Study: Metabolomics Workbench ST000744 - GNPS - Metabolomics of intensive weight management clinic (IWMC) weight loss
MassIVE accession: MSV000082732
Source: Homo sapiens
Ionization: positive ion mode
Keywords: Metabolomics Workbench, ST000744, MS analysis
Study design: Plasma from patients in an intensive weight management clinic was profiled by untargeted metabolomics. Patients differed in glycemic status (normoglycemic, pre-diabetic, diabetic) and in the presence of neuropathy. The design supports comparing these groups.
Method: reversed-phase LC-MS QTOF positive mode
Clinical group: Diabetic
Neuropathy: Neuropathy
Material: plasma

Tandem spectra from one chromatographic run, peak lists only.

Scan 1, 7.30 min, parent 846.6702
184.073(12.2); 788.620(100.0); 846.660(37.3)

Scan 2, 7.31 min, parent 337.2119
59.063(100.0); 201.053(1.1); 279.090(6.0); 337.215(65.3)

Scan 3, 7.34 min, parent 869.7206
184.073(15.6); 811.600(9.9); 811.670(100.0); 869.719(33.5)

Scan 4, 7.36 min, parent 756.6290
184.074(5.0); 236.237(10.5); 252.270(1.7); 264.269(14.5); 546.568(1.4); 558.566(10.0); 560.584(2.0); 576.574(42.2); 594.587(4.6); 613.567(4.6); 614.563(5.4); 615.567(42.8); 721.605(2.3); 738.622(100.0)

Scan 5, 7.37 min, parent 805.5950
184.073(100.0); 361.272(3.2); 362.279(4.4); 414.275(5.6); 445.325(4.6); 606.565(3.7); 622.494(8.1); 664.575(5.1); 746.485(9.2); 746.618(3.6); 747.566(3.6); 747.618(11.2); 803.085(3.0)

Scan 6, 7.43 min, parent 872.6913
184.073(10.1); 814.638(100.0)

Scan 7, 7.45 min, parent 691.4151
301.143(30.1); 413.269(100.0); 691.419(32.3)

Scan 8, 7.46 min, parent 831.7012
184.074(23.9); 185.075(0.6); 773.660(31.5); 813.688(1.1); 831.700(100.0)

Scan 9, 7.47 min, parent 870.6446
184.073(6.5); 687.578(3.9); 811.568(15.3); 812.622(69.3); 814.645(0.7); 867.835(0.8); 870.642(100.0)

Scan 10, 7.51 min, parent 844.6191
184.073(3.0); 282.279(0.5); 369.359(0.6); 639.595(0.5); 646.622(0.6); 659.604(0.8); 661.554(3.1); 664.626(6.5); 682.636(12.2); 784.598(0.7); 785.546(18.2); 786.603(31.0); 844.625(100.0)

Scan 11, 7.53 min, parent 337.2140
59.062(100.0); 59.083(1.5); 67.057(1.0); 93.073(1.2); 95.085(1.2); 189.166(1.7); 201.042(2.6); 279.089(5.2); 337.218(51.1)

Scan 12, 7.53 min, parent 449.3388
59.062(59.5); 118.925(1.0); 162.944(2.1); 222.026(1.0); 262.247(4.8); 389.812(1.3); 410.311(4.9); 419.312(21.5); 449.341(100.0)

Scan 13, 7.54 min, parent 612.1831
311.258(7.8); 312.264(11.5); 313.274(18.7); 314.279(24.3); 315.281(11.9); 337.276(9.6); 338.280(19.7); 339.283(18.1); 340.294(13.0); 341.296(9.7); 576.510(13.0); 577.511(100.0); 595.525(8.9); 612.187(14.4)

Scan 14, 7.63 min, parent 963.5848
301.146(4.9); 604.598(3.2); 604.619(1.4); 622.614(1.0); 685.438(100.0); 928.712(4.0); 946.721(21.3); 963.593(57.6)

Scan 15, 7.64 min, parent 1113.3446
804.083(2.4); 810.624(7.2); 835.666(9.7); 836.707(7.3); 1053.653(8.2); 1113.336(100.0)

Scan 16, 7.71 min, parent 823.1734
184.073(56.2); 185.073(4.6); 626.584(10.5); 627.579(5.8); 652.600(7.4); 653.612(13.0); 750.576(17.5); 751.584(15.9); 764.579(9.3); 776.606(25.7); 777.590(15.9); 809.657(100.0); 810.662(94.1); 823.162(43.9)

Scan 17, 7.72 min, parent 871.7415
184.073(14.8); 813.690(100.0); 871.746(17.4)

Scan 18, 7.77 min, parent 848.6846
184.072(45.4); 665.577(2.9); 789.573(16.0); 790.635(100.0)

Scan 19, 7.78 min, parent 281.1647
57.068(1.0); 93.032(1.2); 95.040(1.1); 121.030(4.1); 122.033(3.6); 123.033(3.2); 149.022(52.1); 150.026(81.0); 151.028(100.0); 205.082(3.0); 206.088(9.6); 207.093(14.9); 281.166(25.0)

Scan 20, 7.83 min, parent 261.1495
98.977(100.0); 99.979(64.0); 140.003(7.6); 159.030(32.3); 159.997(56.6)

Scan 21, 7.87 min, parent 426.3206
107.088(1.7); 118.918(1.8); 162.948(20.8); 222.028(3.8); 262.264(5.5); 409.352(15.4); 417.313(22.2); 417.814(9.5); 426.321(100.0)

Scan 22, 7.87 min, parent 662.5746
203.182(2.6); 273.257(2.3); 289.253(3.2); 313.274(25.7); 315.269(6.5); 337.272(7.6); 339.292(33.5); 363.289(16.2); 365.308(4.4); 389.309(11.1); 627.542(35.4); 644.613(3.0); 645.546(43.1); 662.577(100.0)

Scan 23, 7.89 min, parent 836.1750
184.073(3.7); 652.602(32.9); 653.607(50.4); 776.594(43.5); 777.599(100.0); 834.006(3.3); 836.178(4.1)

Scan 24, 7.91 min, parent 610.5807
59.062(1.8); 283.261(2.1); 311.258(1.0); 311.299(4.2); 325.265(1.3); 326.305(55.4); 344.318(5.5); 354.336(60.1); 372.345(5.7); 557.549(1.1); 575.508(1.5); 592.549(3.3); 592.574(4.5); 610.582(100.0)

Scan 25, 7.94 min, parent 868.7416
184.072(35.8); 185.074(2.7); 683.591(2.0); 790.595(2.6); 792.706(2.2); 808.697(8.1); 808.731(5.5); 809.606(2.4); 810.604(100.0); 823.653(2.7); 823.699(2.7); 838.660(1.8); 839.146(3.2); 839.174(2.3)

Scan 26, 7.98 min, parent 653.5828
59.062(16.3); 338.275(2.2); 356.299(2.3); 380.290(1.5); 548.468(1.5); 548.503(1.8); 576.584(3.8); 577.557(1.8); 594.569(1.9); 617.550(2.6); 635.585(2.3); 635.611(1.3); 635.649(5.0); 653.589(100.0)

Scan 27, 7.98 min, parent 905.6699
627.556(2.6); 640.598(5.8); 764.590(14.2); 823.669(75.8); 824.676(1.0); 846.538(0.8); 905.676(100.0)

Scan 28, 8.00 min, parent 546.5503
89.060(2.6); 119.089(1.0); 133.090(2.3); 151.097(20.4); 280.293(1.5); 280.302(5.3); 280.319(0.9); 333.296(2.6); 347.310(2.1); 403.236(1.1); 436.406(2.1); 476.438(1.0); 529.377(12.5); 546.544(100.0)

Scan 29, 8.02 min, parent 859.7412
184.074(14.9); 801.687(100.0); 859.734(31.5)

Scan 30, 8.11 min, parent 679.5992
59.062(100.0); 60.064(4.9); 262.253(4.2); 408.318(4.6); 574.502(4.3); 581.549(5.3); 602.590(4.5); 603.585(14.3); 662.471(5.0); 663.458(11.3)

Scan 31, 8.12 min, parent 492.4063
60.085(3.2); 102.128(100.0); 107.049(7.4); 149.021(2.1); 149.059(11.8); 163.112(1.3); 167.070(8.6); 391.291(7.9); 419.353(25.4); 475.419(32.2); 492.409(99.2)

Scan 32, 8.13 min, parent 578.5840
88.111(1.9); 266.287(96.0); 284.293(6.2); 301.142(53.4); 312.325(33.4); 414.273(5.4); 526.904(6.1); 560.580(100.0); 561.359(3.2); 561.523(7.9); 576.827(3.2)

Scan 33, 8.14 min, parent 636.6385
59.063(8.0); 250.255(9.2); 264.269(23.8); 282.278(4.2); 283.263(3.5); 337.268(6.5); 339.301(2.4); 600.612(7.2); 601.509(8.2); 601.534(4.2); 618.617(61.4); 619.577(2.9); 619.618(4.3); 636.631(100.0)

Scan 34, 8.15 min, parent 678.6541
59.061(6.4); 280.262(2.5); 311.260(2.6); 383.319(2.3); 407.326(2.8); 573.487(5.9); 580.541(6.5); 602.579(3.1); 643.536(4.5); 660.638(8.2); 661.455(5.7); 661.548(5.8); 661.650(2.7); 678.651(100.0)

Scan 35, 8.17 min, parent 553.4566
163.105(4.5); 264.270(2.9); 264.285(4.3); 535.506(8.1); 535.557(26.4); 536.538(20.3); 553.453(100.0)

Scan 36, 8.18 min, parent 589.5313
59.064(24.5); 369.349(2.2); 589.524(100.0)

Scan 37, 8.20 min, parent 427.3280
105.031(2.7); 118.920(4.7); 121.102(1.2); 139.108(0.9); 149.016(3.6); 162.946(15.3); 184.069(2.6); 185.118(8.2); 222.025(3.9); 264.271(12.7); 295.197(3.9); 383.171(4.4); 418.319(20.1); 427.328(100.0)

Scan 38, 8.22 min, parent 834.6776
184.073(2.8); 361.277(1.6); 392.385(0.9); 474.368(1.8); 614.616(2.3); 614.653(1.1); 632.638(3.7); 693.620(1.0); 775.516(1.3); 775.584(1.0); 776.655(2.4); 805.148(2.4); 805.657(1.0); 834.671(100.0)

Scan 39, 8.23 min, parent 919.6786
654.622(6.5); 778.611(17.1); 837.684(92.8); 916.757(1.0); 919.689(100.0)

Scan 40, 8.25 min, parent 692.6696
59.062(7.1); 250.251(0.8); 301.139(19.5); 302.145(12.9); 413.267(37.4); 414.270(58.0); 593.615(1.1); 616.592(1.7); 616.610(2.0); 636.426(1.1); 674.641(1.5); 675.601(1.2); 690.460(1.0); 692.669(100.0)

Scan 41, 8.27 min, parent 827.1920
184.073(55.5); 633.640(4.0); 654.620(9.4); 655.609(6.3); 655.636(5.4); 769.590(3.8); 778.595(8.9); 778.627(15.2); 779.613(20.7); 815.702(100.0); 816.600(3.8); 816.709(90.8); 817.710(7.0); 827.190(63.7)

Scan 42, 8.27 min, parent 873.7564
184.072(12.3); 815.704(100.0); 873.755(23.3)

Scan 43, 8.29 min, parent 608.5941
224.236(2.9); 236.238(33.4); 250.250(2.2); 254.249(4.6); 552.332(2.4); 559.493(1.2); 560.583(1.9); 572.582(10.8); 573.556(1.4); 590.590(100.0); 591.362(3.3); 591.562(1.1); 591.587(1.4); 608.602(40.3)

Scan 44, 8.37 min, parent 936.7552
184.073(5.2); 658.607(2.5); 792.635(2.1); 835.662(1.5); 835.698(1.5); 838.700(1.3); 851.702(14.2); 878.703(100.0); 879.706(1.0)

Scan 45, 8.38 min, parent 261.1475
59.067(11.2); 98.977(100.0); 139.995(28.7); 140.990(17.3); 152.104(17.9); 159.030(36.7); 159.993(24.5); 160.006(18.4); 160.036(36.8); 201.065(13.8); 219.057(7.2); 244.143(22.7)

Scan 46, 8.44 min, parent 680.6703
59.062(13.6); 381.301(1.5); 383.315(2.1); 407.316(2.5); 409.332(2.3); 439.200(1.9); 495.267(9.2); 551.328(10.4); 575.510(3.8); 604.603(5.0); 607.394(15.8); 662.644(1.2); 663.456(55.5); 680.668(100.0)

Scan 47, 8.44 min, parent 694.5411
253.254(1.3); 369.355(1.2); 407.263(3.9); 579.534(100.0); 631.630(1.2); 649.637(1.6); 677.507(1.1); 694.545(34.7)

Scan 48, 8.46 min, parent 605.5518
236.237(59.8); 237.239(47.8); 250.252(12.3); 251.258(13.0); 252.271(7.9); 253.274(8.1); 254.248(12.2); 264.268(100.0); 265.272(90.8); 279.115(8.0); 282.280(13.9); 283.284(13.2); 575.619(7.0); 587.602(63.4)

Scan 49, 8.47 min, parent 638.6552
59.063(5.3); 223.051(2.1); 266.284(2.7); 267.279(2.4); 283.259(2.0); 311.294(1.2); 339.287(7.4); 509.193(4.3); 565.244(3.3); 565.267(2.2); 603.548(8.6); 620.633(11.4); 621.324(18.0); 638.648(100.0)

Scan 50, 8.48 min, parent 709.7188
59.061(0.6); 88.112(19.4); 236.239(1.6); 264.267(0.9); 604.608(10.6); 622.620(4.1); 692.508(0.9); 709.715(100.0)

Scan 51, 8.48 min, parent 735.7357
59.064(0.6); 88.113(20.3); 184.073(1.6); 264.269(0.9); 612.607(0.9); 612.641(0.8); 630.624(15.2); 648.631(6.5); 717.598(0.6); 735.738(100.0)

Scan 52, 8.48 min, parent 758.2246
147.065(1.8); 184.072(3.6); 207.031(1.3); 221.085(3.8); 266.999(1.0); 281.052(17.5); 295.104(1.0); 326.967(1.7); 341.019(7.7); 355.070(6.1); 415.038(5.1); 429.089(9.4); 503.109(13.9); 758.227(100.0)

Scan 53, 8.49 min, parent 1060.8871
358.063(1.2); 372.110(1.4); 373.107(2.1); 413.247(1.1); 413.270(3.8); 431.077(1.3); 446.119(1.4); 670.617(100.0); 956.685(1.5); 1043.821(3.4); 1060.897(51.6)

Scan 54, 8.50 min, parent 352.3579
57.071(0.7); 74.098(53.0); 86.099(2.1); 88.112(2.6); 149.023(0.8); 270.284(1.1); 275.110(0.7); 279.097(1.9); 352.360(100.0)

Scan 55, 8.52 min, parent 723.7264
59.063(6.2); 102.129(2.9); 369.353(10.7); 369.380(2.6); 370.359(18.8); 495.249(3.5); 495.276(7.9); 551.330(13.2); 580.371(4.8); 607.398(29.6); 608.564(4.9); 663.456(100.0); 706.503(30.3); 723.731(46.7)

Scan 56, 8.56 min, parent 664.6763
59.062(8.4); 278.285(2.4); 279.285(3.2); 280.290(1.7); 440.207(2.2); 495.263(3.3); 496.270(9.9); 551.332(2.6); 552.334(10.5); 608.394(13.3); 629.535(2.9); 646.643(21.4); 647.546(1.7); 664.675(100.0)

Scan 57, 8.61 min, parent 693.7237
88.112(23.3); 301.143(19.1); 302.146(15.5); 340.298(8.0); 395.358(7.2); 413.269(39.6); 414.272(68.8); 415.276(71.4); 579.537(19.7); 658.583(26.5); 658.636(8.1); 675.654(22.0); 676.598(9.1); 693.724(100.0)

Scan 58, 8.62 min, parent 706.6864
59.062(5.8); 333.278(9.9); 339.288(6.6); 385.344(19.1); 409.328(3.4); 433.334(3.2); 461.355(2.6); 547.474(9.0); 630.619(4.0); 648.641(2.5); 671.558(10.4); 688.655(2.2); 689.575(16.4); 706.685(100.0)

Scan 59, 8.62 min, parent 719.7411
59.065(1.4); 88.112(18.5); 184.071(2.3); 283.285(2.7); 441.296(1.5); 537.424(1.6); 618.628(6.6); 632.628(7.0); 659.629(7.6); 660.605(2.9); 661.556(3.2); 701.625(1.8); 701.686(1.8); 719.740(100.0)

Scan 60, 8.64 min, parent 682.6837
59.063(8.9); 369.346(2.4); 496.272(6.6); 497.272(3.3); 552.327(5.7); 553.349(9.8); 608.392(5.3); 609.397(16.1); 619.610(3.2); 624.642(1.9); 637.632(3.0); 647.613(1.8); 665.465(64.5); 682.683(100.0)

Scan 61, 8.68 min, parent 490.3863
100.111(59.3); 212.119(9.1); 455.301(3.3); 472.196(13.6); 490.393(100.0)

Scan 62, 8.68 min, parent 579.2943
301.142(100.0); 579.294(19.0)

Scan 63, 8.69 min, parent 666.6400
252.272(4.0); 264.274(15.9); 339.290(5.8); 367.327(3.0); 369.350(9.4); 599.607(2.9); 610.390(3.0); 618.601(3.8); 630.621(26.0); 631.553(5.5); 648.634(100.0); 649.576(3.5); 649.650(6.9); 666.646(86.9)

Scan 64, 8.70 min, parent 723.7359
59.062(2.1); 88.113(19.0); 369.350(8.1); 370.354(10.2); 551.340(3.3); 580.367(2.1); 607.393(5.9); 618.620(12.3); 636.635(3.6); 663.459(26.5); 688.568(1.9); 706.505(15.5); 706.580(2.2); 723.736(100.0)

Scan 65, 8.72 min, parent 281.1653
57.073(1.2); 58.077(1.1); 65.041(1.4); 121.028(2.9); 122.032(4.6); 123.033(4.0); 149.023(50.5); 150.026(72.8); 151.028(100.0); 205.083(3.4); 206.089(8.1); 207.092(16.0); 281.166(23.4)

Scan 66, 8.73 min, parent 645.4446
263.250(0.7); 264.265(0.9); 265.263(1.1); 281.267(0.9); 290.273(1.5); 345.161(1.9); 367.239(1.3); 369.345(2.8); 439.273(2.3); 533.328(0.8); 589.383(3.0); 627.572(1.2); 627.625(2.3); 645.444(100.0)

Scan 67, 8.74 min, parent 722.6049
59.062(6.4); 102.128(2.3); 291.234(2.1); 369.351(17.0); 453.215(2.4); 579.352(6.0); 579.379(2.4); 581.536(1.5); 607.568(3.3); 620.637(1.9); 687.583(2.3); 687.671(1.8); 705.505(100.0); 722.609(7.8)

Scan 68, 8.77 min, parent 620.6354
266.284(20.5); 284.297(3.5); 354.374(8.0); 602.627(28.3); 618.661(0.6); 620.637(100.0)

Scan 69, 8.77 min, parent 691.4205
301.141(30.7); 413.267(100.0); 691.418(37.1)

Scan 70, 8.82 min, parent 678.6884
59.062(8.3); 292.298(2.2); 293.303(2.9); 294.308(1.9); 580.535(4.2); 580.555(1.8); 620.651(2.1); 642.651(2.8); 660.657(19.5); 661.453(3.8); 661.670(3.1); 661.698(2.2); 672.625(2.7); 678.688(100.0)

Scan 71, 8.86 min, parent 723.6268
59.064(8.5); 74.097(15.6); 264.269(14.5); 454.212(5.2); 495.258(6.9); 495.282(6.1); 551.322(16.3); 607.373(7.9); 607.399(17.8); 632.637(88.1); 650.645(34.0); 663.460(70.6); 664.436(3.6); 706.509(100.0)

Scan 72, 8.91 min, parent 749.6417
59.064(7.3); 88.112(3.3); 264.270(19.5); 370.364(3.4); 432.355(14.2); 433.357(19.4); 614.630(11.9); 632.636(100.0); 650.630(13.3); 650.656(23.3); 663.448(3.3); 709.387(3.8); 731.583(3.6); 732.656(3.9)

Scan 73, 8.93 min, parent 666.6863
59.062(4.9); 280.302(2.8); 298.314(2.8); 311.297(1.8); 369.352(10.1); 553.344(2.3); 554.346(4.1); 631.548(2.2); 631.649(3.2); 648.653(13.4); 648.681(7.5); 649.558(2.9); 649.629(5.4); 666.681(100.0)

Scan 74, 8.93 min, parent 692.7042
59.062(10.9); 301.140(12.6); 302.145(9.7); 339.285(2.1); 413.268(28.9); 414.272(48.0); 577.512(0.9); 634.655(1.4); 657.594(1.7); 674.558(1.0); 674.638(2.7); 675.640(1.2); 675.689(1.0); 692.706(100.0)

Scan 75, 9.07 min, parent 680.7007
59.062(2.5); 383.139(1.3); 439.204(3.7); 495.267(16.5); 551.330(18.7); 607.389(32.8); 645.583(1.3); 662.690(1.1); 663.455(100.0); 680.700(38.9)

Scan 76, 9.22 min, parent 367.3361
88.113(100.0); 89.116(35.7); 133.102(1.8); 145.099(4.1); 147.117(3.4); 157.102(1.7); 159.116(4.1); 241.193(1.5); 247.238(2.0); 261.259(1.5); 279.161(1.5); 280.098(3.3); 322.311(6.0); 367.337(81.8)

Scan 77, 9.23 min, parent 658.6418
360.353(14.9); 640.631(100.0); 658.649(11.3)

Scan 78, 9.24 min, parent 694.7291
59.062(2.5); 253.254(1.6); 327.292(1.1); 369.355(1.4); 407.257(1.4); 414.268(2.3); 416.287(2.0); 579.534(100.0); 677.505(1.5); 677.656(1.5); 694.722(30.9)

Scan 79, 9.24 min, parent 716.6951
59.063(13.7); 609.256(0.7); 699.605(0.5); 716.693(100.0)

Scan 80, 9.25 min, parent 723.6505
59.062(4.6); 88.113(9.9); 339.289(1.8); 495.269(4.9); 551.325(5.0); 607.377(3.5); 607.399(6.5); 636.647(2.1); 636.675(4.6); 663.453(42.5); 688.648(3.0); 706.494(4.3); 706.711(1.9); 723.641(100.0)

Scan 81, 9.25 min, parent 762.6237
184.072(5.0); 463.380(10.6); 465.396(25.0); 491.411(18.1); 517.424(3.1); 519.441(5.5); 545.457(6.0); 547.476(5.6); 573.487(12.1); 575.505(3.2); 601.524(10.0); 680.625(100.0); 702.605(6.1); 745.631(3.7)

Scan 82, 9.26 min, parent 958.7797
301.142(27.6); 647.515(1.2); 663.452(1.8); 679.608(2.3); 680.623(100.0); 955.730(1.1); 958.779(70.1)

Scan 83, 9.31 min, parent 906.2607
207.032(0.8); 221.084(2.8); 266.999(0.6); 281.052(3.2); 295.104(1.2); 341.019(3.9); 355.071(10.2); 415.039(0.9); 429.090(16.5); 503.111(1.6); 577.132(0.6); 651.146(0.6); 889.235(1.2); 906.265(100.0)

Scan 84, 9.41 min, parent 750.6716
88.112(19.0); 451.377(3.1); 453.396(5.8); 477.395(6.0); 479.414(3.9); 493.428(4.1); 494.494(2.1); 507.445(2.7); 521.464(2.2); 522.527(2.1); 549.494(7.8); 575.501(2.7); 732.726(2.1); 750.668(100.0)

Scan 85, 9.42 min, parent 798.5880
149.023(14.9); 167.031(5.8); 184.075(7.9); 261.146(3.5); 279.160(11.0); 391.285(100.0); 518.482(2.9); 520.503(13.0); 525.370(2.9); 738.534(6.6); 763.657(3.4); 763.723(4.0); 780.685(2.6); 781.714(4.3)

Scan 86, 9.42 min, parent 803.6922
59.063(1.1); 184.072(1.2); 301.142(1.6); 413.267(100.0); 522.529(1.2); 523.535(3.0); 743.456(1.6); 743.635(1.2); 785.674(1.2); 785.753(2.1); 803.685(31.5)

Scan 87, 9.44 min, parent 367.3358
88.112(100.0); 89.116(34.9); 280.097(1.6); 322.314(3.2)

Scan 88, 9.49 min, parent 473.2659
59.064(16.1); 59.069(3.5); 88.115(4.3); 195.148(4.8); 301.139(15.0); 316.895(4.1); 324.993(2.1); 413.239(7.0); 413.261(63.3); 413.282(7.0); 413.299(7.0); 415.268(29.4); 473.262(100.0)

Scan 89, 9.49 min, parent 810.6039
184.073(10.5); 523.475(1.0); 524.368(0.5); 551.498(1.5); 577.515(0.9); 578.526(2.4); 578.552(0.8); 579.526(4.7); 627.523(0.7); 627.591(0.7); 751.519(0.6); 751.576(1.4); 793.701(0.8); 810.607(100.0)

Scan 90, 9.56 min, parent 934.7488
339.290(0.9); 575.508(1.0); 589.494(1.4); 599.508(1.4); 621.504(1.3); 623.508(18.5); 625.524(4.4); 647.497(1.2); 649.523(1.2); 827.678(0.8); 899.706(0.9); 899.783(0.8); 917.734(6.8); 934.757(100.0)

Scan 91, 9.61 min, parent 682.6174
243.219(3.4); 297.245(10.1); 369.354(100.0); 383.322(4.0); 496.256(4.7); 497.278(5.6); 552.342(3.4); 553.341(5.4); 609.400(9.6); 665.460(37.4); 665.488(11.0); 665.591(13.7); 665.653(4.1); 682.619(56.2)
